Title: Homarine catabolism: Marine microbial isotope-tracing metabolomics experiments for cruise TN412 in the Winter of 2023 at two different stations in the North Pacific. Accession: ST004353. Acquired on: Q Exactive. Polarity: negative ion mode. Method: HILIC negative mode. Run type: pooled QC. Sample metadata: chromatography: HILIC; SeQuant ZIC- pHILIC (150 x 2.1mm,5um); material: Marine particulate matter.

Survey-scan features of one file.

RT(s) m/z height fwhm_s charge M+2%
1015 156.056 1.2e5 10 - -
1015 161.083 1.1e5 47 - -
1015 191.057 1.1e5 29 - -
1015 183.067 1.1e5 19 - -
1015 203.093 1.0e5 39 - -
1015 210.078 1.0e5 24 - -
1015 110.024 9.6e4 38 - -
1015 176.046 9.3e4 7 - -
1015 179.057 9.1e4 44 - -
1015 84.027 8.8e4 19 - -
1015 80.916 8.0e4 25 - -
1015 204.089 7.7e4 28 - -
1015 135.019 7.5e4 36 - -
1015 144.020 7.1e4 6 - -
1015 123.030 6.3e4 11 - -
1015 190.062 5.1e4 26 - -
1015 153.030 4.9e4 23 - -
1015 182.047 4.8e4 24 - -
1015 217.084 4.5e4 18 - -
1015 189.041 4.2e4 8 - -
1016 69.008 3.2e5 46 - -
1016 111.019 2.4e5 83 - -
1016 89.013 2.3e5 42 - -
1016 115.014 1.0e5 27 - -
1016 114.933 8.4e4 54 - -
1016 72.008 8.2e4 63 - -
1016 72.992 8.0e4 34 - -
1016 84.044 7.4e4 72 - -
1016 122.071 6.1e4 48 - -
1016 149.082 5.7e4 15 - -
1016 115.050 5.1e4 31 - -
1016 109.051 5.0e4 12 - -
1016 103.029 4.8e4 20 - -
1016 217.073 4.7e4 42 - -
1016 164.057 4.6e4 25 - -
1017 176.082 6.8e4 42 - -
1017 125.071 5.0e4 85 - -
1017 93.019 4.9e4 28 - -
1017 112.051 4.9e4 57 - -
1017 237.124 4.8e4 11 - -
1019 120.019 1.5e5 45 - -
1019 158.055 4.3e4 28 - -
1020 116.034 5.7e4 48 - -
1021 61.017 4.1e5 10 - -
1023 213.089 8.0e4 7 - -
1023 230.068 4.6e4 9 - -
1024 66.017 5.8e4 23 - -
1024 61.017 2.8e5 11 - -
1024 189.078 2.7e5 45 - -
1024 133.040 2.4e5 42 - -
1024 119.024 2.1e5 13 - -
1024 158.072 9.0e4 6 - -
1024 199.073 6.5e4 39 - -
1024 137.054 6.3e4 29 - -
1024 85.040 6.2e4 8 - -
1024 263.912 4.5e4 7 - -
1024 242.105 4.4e4 20 - -
1024 224.094 4.2e4 9 - -
1025 205.073 9.3e4 47 - -
1025 128.034 6.4e4 32 - -
1025 255.100 6.2e4 7 - -
1025 184.007 5.4e4 62 - -
1025 141.066 4.7e4 10 - -
1025 135.982 4.2e4 10 - -
1026 117.928 1.6e5 58 - -
1026 142.040 1.1e5 28 - -
1026 115.029 1.0e5 44 - -
1026 188.094 5.6e4 84 - -
1026 129.045 5.2e4 20 - -
1027 113.035 1.6e5 73 - -
1027 210.059 7.4e4 21 - -
1027 61.036 6.7e4 27 - -
1027 144.019 4.4e4 9 - -
1028 61.002 1.1e5 4 - -
1028 131.060 4.6e4 10 - -
1028 118.926 4.5e4 33 - -
1029 214.933 4.8e4 10 - -
1030 91.021 1.7e5 65 - -
1031 165.041 4.5e4 13 - -
1032 102.055 4.3e4 43 - -
1033 99.925 7.2e4 49 - -
1036 135.982 4.3e4 33 - -
1037 208.950 6.8e4 136 - -
1040 194.905 9.3e4 31 - -
1040 61.004 6.2e4 12 - -
1041 97.040 1.4e5 6 - -
1041 61.027 5.9e4 19 - -
1041 263.912 5.6e4 53 - -
1041 249.971 5.0e4 64 - -
1042 96.959 4.3e5 58 - -
1042 61.017 3.6e5 4 - -
1043 61.017 3.2e5 10 - -
1049 209.009 2.4e5 9 - -
1050 214.081 1.1e5 41 - -
1050 165.019 1.0e5 11 - -
1051 121.029 1.0e5 58 - -
1054 61.002 1.3e5 6 - -
1055 122.035 2.8e5 10 - -
1056 238.949 4.5e4 9 - -
1057 214.080 1.1e5 36 - -
1058 61.027 5.9e4 5 - -
1062 147.056 4.5e4 14 - -
1063 194.905 2.2e5 9 - -
1063 114.933 1.5e5 11 - -
1063 61.036 7.0e4 14 - -
1064 117.928 3.0e5 15 1 -
1064 118.926 8.7e4 14 - -
1064 166.952 5.3e4 30 - -
1064 172.070 4.5e4 8 - -
1065 99.925 1.1e5 13 - -
1067 61.003 6.6e4 17 - -
1071 61.017 3.6e5 6 - -
1071 261.913 4.9e4 50 - -
1073 84.044 4.5e4 8 - -
1075 214.081 9.7e4 30 - -
1075 94.040 6.3e4 29 - -
1075 264.911 4.2e4 7 - -
1076 168.041 4.4e4 17 - -
1082 95.979 4.9e4 167 - -
1083 89.023 4.7e4 52 - -
1083 347.882 4.4e4 11 - -
1083 220.945 5.1e4 31 - -
1084 243.100 4.6e4 7 - -
1085 61.002 1.9e5 4 - -
1086 255.100 5.4e4 27 - -
1086 185.046 4.9e4 17 - -
1087 137.940 9.7e4 20 - -
1088 232.084 4.3e4 33 - -
1088 149.082 4.2e4 7 - -
1089 241.923 4.4e4 22 - -
1090 179.941 4.3e4 7 - -
1092 131.043 4.3e4 11 - -
1093 108.056 1.4e5 38 - -
1093 61.027 6.2e4 47 - -
1093 219.088 4.2e4 8 - -
1094 188.094 5.1e4 5 - -
1094 162.030 4.5e4 36 - -
1094 182.056 4.4e4 5 - -
1097 263.912 5.1e4 5 - -
1100 61.036 7.2e4 41 - -
1101 214.081 1.0e5 18 - -
1103 61.002 1.4e5 6 - -
1104 190.062 5.3e4 42 - -
1104 241.923 4.3e4 8 - -
1104 89.023 4.3e4 18 - -
1105 263.912 5.4e4 32 - -
1106 108.039 1.0e5 25 - -
1106 193.973 4.3e4 76 - -
1107 91.021 1.6e5 113 - -
1110 61.017 3.8e5 12 - -
1110 137.940 1.9e5 59 - -
1110 255.100 6.5e4 23 - -
1110 115.050 5.7e4 22 - -
1110 220.084 5.2e4 15 - -
1110 242.105 4.5e4 41 - -
1110 96.056 1.6e5 27 - -
1110 146.035 1.3e5 40 - -
1110 210.078 1.1e5 12 - -
1110 109.941 9.8e4 55 - -
1110 240.089 5.9e4 18 - -
1110 103.029 4.9e4 56 - -
1110 153.066 4.7e4 18 - -
1110 135.038 4.6e4 25 - -
1110 149.082 4.5e4 5 - -
1110 257.116 4.4e4 6 - -
1110 178.073 4.3e4 20 - -
1111 61.001 4.0e5 99 - -
1111 184.937 6.8e4 55 - -
1111 160.070 4.7e4 15 - -
1112 61.027 7.9e4 30 - -
1112 141.030 6.6e4 19 - -
1112 188.094 6.4e4 31 - -
1112 131.060 5.5e4 6 - -
1112 172.070 5.3e4 8 - -
1112 119.043 4.7e4 24 - -
1112 108.032 4.5e4 13 - -
1112 217.073 4.3e4 28 - -
1112 188.954 4.3e4 33 - -
1112 131.043 4.2e4 24 - -
1113 61.017 2.6e5 6 - -
1113 119.035 8.3e4 5 - -
1113 170.047 6.2e4 14 - -
1113 129.030 5.4e4 33 - -
1113 166.952 4.6e4 22 - -
1113 69.016 4.3e4 10 - -
1115 161.083 1.3e5 26 - -
1115 76.003 1.1e5 51 - -
1115 96.019 5.5e4 24 - -
1115 152.082 4.5e4 9 - -
1115 182.057 4.3e4 8 - -
1116 135.030 1.1e5 25 - -
1116 199.073 6.0e4 17 - -
1116 168.077 5.2e4 73 - -
1117 61.996 4.3e5 16 - -
1117 164.057 4.3e4 32 - -
1118 137.071 4.4e4 9 - -
1120 140.965 1.4e5 138 - -
1121 109.003 5.5e4 14 - -
1121 96.044 4.6e4 39 - -
1122 230.105 6.6e4 25 - -
1122 71.013 5.2e4 33 - -
1122 157.011 4.2e4 14 - -
1122 145.097 5.1e4 16 - -
1123 112.051 5.1e4 26 - -
1124 214.081 1.1e5 25 - -
1126 156.041 5.5e4 21 - -
1128 94.029 1.6e5 96 - -
1128 134.071 1.5e5 37 - -
1128 92.032 1.2e5 33 - -
1128 142.040 1.1e5 8 - -
1128 200.057 7.7e4 7 - -
1128 93.028 7.0e4 26 - -
1128 99.055 6.7e4 58 - -
1128 226.073 6.3e4 32 - -
1128 220.084 5.9e4 23 - -
1128 64.018 5.7e4 7 - -
1128 239.105 5.6e4 30 - -
1128 199.073 5.5e4 48 - -
1128 215.094 5.3e4 9 - -
1128 123.067 4.8e4 43 - -
1128 107.060 4.7e4 31 - -
1128 110.037 4.6e4 18 - -
1128 158.054 4.6e4 18 - -
1129 214.080 9.8e4 28 - -
1129 84.008 9.6e4 83 - -
1129 108.044 6.1e4 34 - -
1129 78.918 4.6e4 57 - -
1129 151.070 4.2e4 19 - -
1132 261.913 4.5e4 14 - -
1133 101.023 1.2e5 7 - -
1133 61.027 7.3e4 16 - -
1133 137.071 4.5e4 26 - -
1134 133.984 2.0e5 201 - -
1134 61.036 8.8e4 37 - -
1135 241.084 6.7e4 27 - -
1135 237.089 5.1e4 37 - -
1135 144.019 5.1e4 55 - -
1135 220.945 5.0e4 5 - -
1139 110.043 1.3e5 40 - -
1140 225.089 7.9e4 70 - -
1140 96.019 5.2e4 16 - -
1140 178.073 4.6e4 24 - -
1140 201.089 4.3e4 21 - -
1141 61.001 2.8e5 4 - -
1141 170.047 4.7e4 12 - -
1141 149.082 4.3e4 16 - -
1142 134.071 1.9e5 44 - -
1142 196.062 7.9e4 58 - -
1142 82.048 5.7e4 17 - -
1143 214.081 1.2e5 31 - -
1143 117.928 9.8e4 53 - -
1143 131.043 4.4e4 27 - -
1143 64.005 4.3e4 5 - -
1143 92.013 4.2e4 19 - -
1144 213.089 5.7e4 5 - -
1146 164.057 4.2e4 19 - -
1147 138.931 2.0e5 14 1 -
1147 204.911 6.9e4 10 - -
1147 96.044 6.8e4 25 - -
1147 207.088 6.3e4 42 - -
1147 239.105 5.1e4 19 - -
1147 318.852 4.8e4 7 - -
1147 182.047 4.3e4 47 - -
1148 260.861 8.6e4 13 - -
1148 240.896 5.3e4 5 - -
1148 78.958 1.9e5 13 - -
1148 225.918 7.3e4 8 - -
1148 300.854 5.1e4 10 - -
1149 206.068 5.7e4 21 - -
1150 117.045 7.3e4 23 - -
1150 196.922 5.1e4 11 - -
1150 135.038 4.6e4 26 - -
1151 150.030 1.7e5 47 - -
1151 205.073 9.7e4 32 - -
1151 146.046 6.5e4 47 - -
1151 211.073 6.4e4 20 - -
1151 278.872 5.3e4 12 - -
1151 69.016 5.0e4 17 - -
1151 127.014 4.4e4 30 - -
1151 230.068 4.4e4 5 - -
1151 237.089 4.4e4 58 - -
1151 167.927 4.3e4 9 - -
1152 124.051 4.4e5 82 - -
1152 171.067 4.3e5 57 - -
1152 186.078 2.7e5 96 - -
1152 190.073 2.0e5 17 - -
1152 152.046 2.0e5 93 - -
1152 173.083 1.9e5 42 - -
1152 139.050 1.6e5 52 - -
1152 216.089 1.5e5 7 - -
1152 135.030 1.4e5 19 - -
1152 119.060 1.3e5 71 - -
1152 147.030 1.1e5 22 - -
1152 165.077 1.1e5 51 - -
1152 174.078 1.1e5 7 - -
1152 158.046 1.0e5 10 - -
1152 164.082 9.7e4 59 - -
1152 176.057 8.9e4 11 - -
1152 191.093 8.5e4 36 - -
1152 185.046 6.8e4 26 - -
1152 199.062 6.2e4 9 - -
1152 243.100 6.1e4 56 - -
1152 112.051 5.4e4 17 - -
1152 139.062 5.3e4 15 - -
1152 119.048 5.0e4 65 - -
1152 109.003 4.8e4 18 - -
1152 246.100 4.6e4 6 - -
1152 96.032 4.5e4 12 - -
1152 244.084 4.3e4 25 - -
1154 108.019 4.1e5 92 - -
1154 125.035 3.3e5 62 - -
1154 117.020 1.5e5 49 - -
1154 76.003 1.5e5 31 - -
1154 123.019 1.5e5 73 - -
1154 174.067 1.3e5 39 - -
1154 160.062 1.2e5 8 - -
1154 112.039 9.7e4 29 - -
1154 177.041 8.4e4 7 - -
1154 168.041 7.5e4 8 - -
1154 126.030 7.4e4 16 - -
1154 164.065 7.3e4 55 - -
1154 66.017 6.7e4 46 - -
1154 192.077 6.1e4 15 - -
1154 218.068 6.0e4 25 - -
1154 108.032 5.5e4 25 - -
1154 141.066 5.2e4 40 - -
1154 181.073 4.8e4 9 - -
1155 61.996 4.4e5 39 - -
1155 184.062 1.2e5 25 - -
1155 92.032 1.2e5 29 - -
1155 172.051 8.6e4 5 - -
1155 137.054 6.7e4 19 - -
1155 232.084 6.4e4 9 - -
1155 218.105 6.0e4 9 - -
1155 64.005 4.9e4 8 - -
1155 170.072 4.8e4 20 - -
1155 153.030 4.5e4 16 - -
1155 136.014 4.3e4 35 - -
1156 61.027 6.6e4 19 - -
1156 188.094 5.2e4 34 - -
1159 71.013 5.8e4 22 - -
1159 242.105 4.2e4 7 - -
1160 61.027 6.9e4 18 - -
1164 114.933 4.2e4 62 - -
1168 173.104 1.3e5 22 - -
1168 184.937 4.2e4 6 - -
1169 181.073 4.2e4 11 - -
1170 167.057 5.1e4 111 - -
1173 230.105 6.4e4 20 - -
1173 83.032 5.8e4 19 - -
1173 176.065 4.4e4 13 - -
1173 61.027 6.7e4 14 - -
1173 219.088 5.6e4 25 - -
1173 135.982 4.3e4 8 - -
1174 232.084 5.5e4 19 - -
1174 189.041 4.8e4 34 - -
1174 215.068 4.3e4 7 - -
1174 126.019 4.2e4 11 - -
1175 61.017 4.4e5 5 - -
1175 137.035 2.4e5 98 - -
1175 108.056 1.6e5 97 - -
1175 85.040 6.2e4 76 - -
1175 176.057 5.7e4 38 - -
1175 122.054 5.1e4 9 - -
1175 69.016 5.1e4 26 - -
1175 156.041 5.0e4 16 - -
1175 124.014 4.6e4 23 - -
1175 172.070 4.6e4 15 - -
1175 160.070 4.2e4 13 - -
1176 140.965 1.3e5 139 - -
1176 214.081 1.0e5 20 - -
1176 121.029 9.8e4 31 - -
1176 263.912 5.5e4 24 - -
1176 264.413 4.3e4 14 - -
1178 66.017 5.2e4 30 - -
1178 158.054 4.6e4 12 - -
1178 188.954 4.3e4 12 - -
1179 83.993 4.6e4 22 - -
1186 136.014 5.3e4 29 - -
1186 141.066 4.9e4 25 - -
1186 214.081 1.1e5 25 - -
1188 167.057 5.0e4 7 - -
1188 240.089 4.8e4 20 - -
1189 61.005 4.4e4 20 - -
1191 61.996 4.2e5 3 - -
1191 61.036 6.6e4 32 - -
1191 178.073 5.1e4 42 - -
1191 172.070 4.7e4 25 - -
1191 96.019 4.7e4 27 - -
1191 103.029 4.3e4 24 - -
1192 178.915 5.0e4 15 - -
1192 318.858 4.2e4 12 - -
1195 61.017 3.9e5 7 - -
1197 61.017 2.1e5 30 - -
1200 61.001 3.0e5 7 - -
1202 61.027 6.4e4 27 - -
1202 190.918 4.5e4 35 - -
1203 241.085 5.0e4 7 - -
1203 168.041 4.7e4 39 - -
1204 146.046 4.5e4 24 - -
